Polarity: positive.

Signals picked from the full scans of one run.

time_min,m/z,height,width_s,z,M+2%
1.25,129.953,4.1e0,3,-,-
1.26,169.008,7.9e0,4,-,-
1.29,115.039,1.7e1,4,-,-
1.30,136.064,3.4e1,2,-,-
1.30,130.094,1.5e1,3,-,-
1.30,435.029,7.1e0,5,-,-
1.30,116.076,5.1e0,3,-,-
1.31,113.965,2.2e1,3,-,-
1.31,115.043,1.7e1,9,-,-
1.31,338.106,1.2e1,4,-,-
1.31,111.032,4.1e0,4,-,-
1.32,161.094,3.6e1,3,-,-
1.32,101.027,1.3e1,7,-,-
1.33,259.975,9.1e0,5,-,-
1.35,143.034,2.4e1,5,-,-
1.37,155.009,1.5e1,7,-,-
1.37,227.019,1.5e1,5,-,-
1.37,127.040,1.1e1,4,-,-
1.37,213.962,8.9e0,4,-,-
1.37,114.973,7.1e0,5,-,-
1.37,136.060,5.1e0,4,-,-
1.37,158.015,5.1e0,2,-,-
1.37,323.094,4.6e0,4,-,-
1.38,113.026,2.4e1,6,-,-
1.38,130.054,1.3e1,4,-,-
1.40,322.089,2.6e1,5,-,-
1.40,139.968,5.1e0,5,-,-
1.40,706.926,4.1e0,3,-,-
1.40,322.595,4.1e0,3,-,-
1.40,118.085,1.2e1,4,-,-
1.40,128.044,6.1e0,6,-,-
1.41,358.946,8.1e0,4,-,-
1.42,104.056,2.8e1,4,-,-
1.42,417.949,1.5e1,2,-,-
1.42,223.070,5.2e0,3,-,-
1.43,191.021,1.5e1,4,-,-
1.44,102.095,1.6e1,14,-,-
1.44,123.052,8.2e0,2,-,-
1.45,348.070,2.2e1,4,-,-
1.46,447.965,1.1e1,5,-,-
1.46,134.044,7.1e0,3,-,-
1.47,231.105,1.3e1,3,-,-
1.47,104.109,1.0e1,5,-,-
1.47,143.970,8.3e0,5,-,-
1.47,117.938,6.1e0,7,-,-
1.47,127.043,6.1e0,4,-,-
1.48,123.008,2.6e1,4,-,-
1.48,444.976,1.0e1,3,-,-
1.48,107.070,5.1e0,6,-,-
1.49,102.093,1.5e1,4,-,-
1.49,116.071,1.1e1,3,-,-
1.50,396.001,1.0e1,4,-,-
1.50,203.067,5.1e0,3,-,-
1.51,245.949,9.1e0,4,-,-
1.51,281.065,4.9e0,4,-,-
1.51,143.033,1.5e1,2,-,-
1.52,229.161,3.7e1,5,-,-
1.52,335.953,2.9e1,5,-,-
1.54,143.960,1.3e1,2,-,-
1.55,155.008,1.5e1,6,-,-
1.55,297.089,7.1e0,3,-,-
1.56,186.962,9.1e0,6,-,-
1.57,128.953,2.2e1,7,-,-
1.57,153.045,1.2e1,4,-,-
1.60,115.043,8.1e0,3,-,-
1.61,114.974,6.7e0,7,-,-
1.62,228.972,2.6e1,4,-,-
1.63,211.969,2.4e1,4,-,-
1.63,111.028,8.1e0,5,-,-
1.64,155.002,1.7e1,4,-,-
1.64,115.965,5.1e0,5,-,-
1.65,130.971,1.6e1,6,-,-
1.65,104.109,8.5e0,6,-,-
1.65,179.073,4.1e0,6,-,-
1.67,643.174,1.6e1,5,-,-
1.67,104.115,8.1e0,4,-,-
1.67,101.026,6.1e0,2,-,-
1.67,263.971,4.1e0,4,-,-
1.68,145.962,1.1e1,4,-,-
1.68,111.975,4.1e0,4,-,-
1.69,114.970,9.1e0,5,-,-
1.69,143.037,8.1e0,3,-,-
1.69,129.020,7.1e0,3,-,-
1.69,145.927,5.4e0,6,-,-
1.69,203.967,4.1e0,4,-,-
1.70,166.065,2.4e1,7,-,-
1.70,128.955,1.8e1,7,-,-
1.70,102.091,1.2e1,3,-,-
1.70,259.962,1.0e1,3,-,-
1.70,126.958,5.1e0,4,-,-
1.71,538.143,7.7e0,5,-,-
1.72,128.950,1.3e1,9,-,-
1.72,114.977,5.1e0,3,-,-
1.75,143.964,1.7e1,4,-,-
1.75,224.073,4.2e0,4,-,-
1.76,184.998,5.1e0,3,-,-
1.77,114.969,5.3e0,4,-,-
1.78,107.071,3.0e0,3,-,-
1.78,278.566,4.1e0,4,-,-
1.80,130.054,2.8e1,7,-,-
1.80,130.968,1.7e1,6,-,-
1.80,102.095,1.6e1,6,-,-
1.80,348.077,1.2e1,4,-,-
1.80,128.034,6.5e0,4,-,-
1.80,140.958,6.1e0,9,-,-
1.80,127.043,5.1e0,5,-,-
1.81,322.596,3.1e1,5,-,-
1.81,135.944,6.1e0,5,-,-
1.81,236.956,4.1e0,4,-,-
1.82,643.166,2.8e1,5,-,-
1.83,316.007,7.2e0,3,-,-
1.83,201.951,4.1e0,4,-,-
1.84,158.967,3.7e1,21,-,-
1.84,343.999,1.6e1,3,-,-
1.84,142.970,5.1e0,4,-,-
1.85,229.160,3.0e1,6,-,-
1.85,104.115,4.1e0,5,-,-
1.87,186.975,1.3e1,5,-,-
1.87,115.969,5.1e0,5,-,-
1.88,119.052,3.2e1,4,-,-
1.88,130.052,2.5e1,5,1,-
1.89,275.570,2.6e1,2,-,-
1.89,269.173,2.2e1,4,-,-
1.89,409.092,1.7e1,2,-,-
1.89,269.570,1.2e1,3,-,-
1.89,199.941,9.1e0,4,-,-
1.89,218.969,7.1e0,4,-,-
1.89,298.570,2.7e1,4,-,-
1.89,217.961,2.3e1,3,-,-
1.90,152.061,3.4e1,4,-,-
1.90,115.969,5.1e0,5,-,-
1.91,130.974,2.4e1,6,-,-
1.92,114.978,8.6e0,3,-,-
1.93,169.018,4.0e1,4,-,-
1.93,111.025,8.1e0,3,-,-
1.94,170.044,2.6e1,3,-,-
1.95,139.018,9.8e0,4,-,-
1.95,112.053,6.1e0,3,-,-
1.95,159.975,5.1e0,4,-,-
1.96,202.962,4.7e0,6,-,-
1.96,151.950,3.0e0,4,-,-
1.97,130.052,9.1e0,3,-,-
1.98,360.131,4.7e0,4,-,-
2.00,247.142,1.0e1,4,-,-
2.00,139.965,6.6e0,4,-,-
2.00,229.970,4.1e0,3,-,-
2.01,130.970,2.3e1,8,-,-
2.04,142.962,6.1e0,6,-,-
2.06,155.007,2.0e1,8,-,-
2.06,107.072,5.1e0,5,-,-
2.09,114.966,9.1e0,4,-,-
2.11,128.959,3.0e1,3,-,-
2.11,110.024,5.1e0,4,-,-
2.11,112.961,8.1e0,3,-,-
2.11,115.967,8.1e0,4,-,-
2.12,145.933,8.1e0,4,-,-
2.12,258.878,4.1e0,5,-,-
2.14,107.075,7.1e0,4,-,-
2.14,117.940,4.1e0,3,-,-
2.16,139.970,8.5e0,4,-,-
2.16,112.966,8.1e0,2,-,-
2.17,130.968,2.8e1,7,-,-
2.19,142.967,8.1e0,5,-,-
2.19,145.049,6.1e0,5,-,-
2.19,100.511,5.1e0,7,-,-
2.20,481.109,2.2e1,5,-,-
2.20,246.153,4.1e0,2,-,-
2.22,111.022,1.4e1,4,-,-
2.22,303.880,4.1e0,5,-,-
2.25,202.950,5.1e0,6,-,-
2.26,193.925,3.0e0,3,-,-
2.27,186.961,1.4e1,4,-,-
2.27,203.143,3.6e1,2,-,-
2.27,130.973,2.3e1,9,-,-
2.27,279.116,5.1e0,3,-,-
2.28,221.096,8.1e0,3,-,-
2.31,538.137,4.1e1,4,-,-
2.31,141.059,7.6e0,5,-,-
2.31,310.166,4.2e0,4,-,-
2.33,100.514,6.1e0,5,-,-
2.33,158.004,8.5e0,2,-,-
2.35,102.095,2.3e1,14,-,-
2.35,115.969,9.1e0,6,-,-
2.36,129.025,4.1e0,4,-,-
2.37,149.963,8.3e0,4,-,-
2.38,366.171,4.1e0,3,-,-
2.38,114.970,8.1e0,6,-,-
2.38,171.987,4.1e0,5,-,-
2.39,215.147,1.1e1,6,-,-
2.39,169.980,6.8e0,6,-,-
2.40,130.973,3.3e1,7,-,-
2.41,111.025,1.7e1,4,-,-
2.43,121.087,9.9e0,3,-,-
2.43,112.021,5.1e0,5,-,-
2.46,155.003,2.5e1,12,-,-
2.46,129.956,7.5e0,3,-,-
2.48,159.969,8.1e0,4,-,-
2.49,186.961,1.9e1,6,-,-
2.49,143.035,4.3e0,4,-,-
2.49,434.163,1.5e1,5,-,-
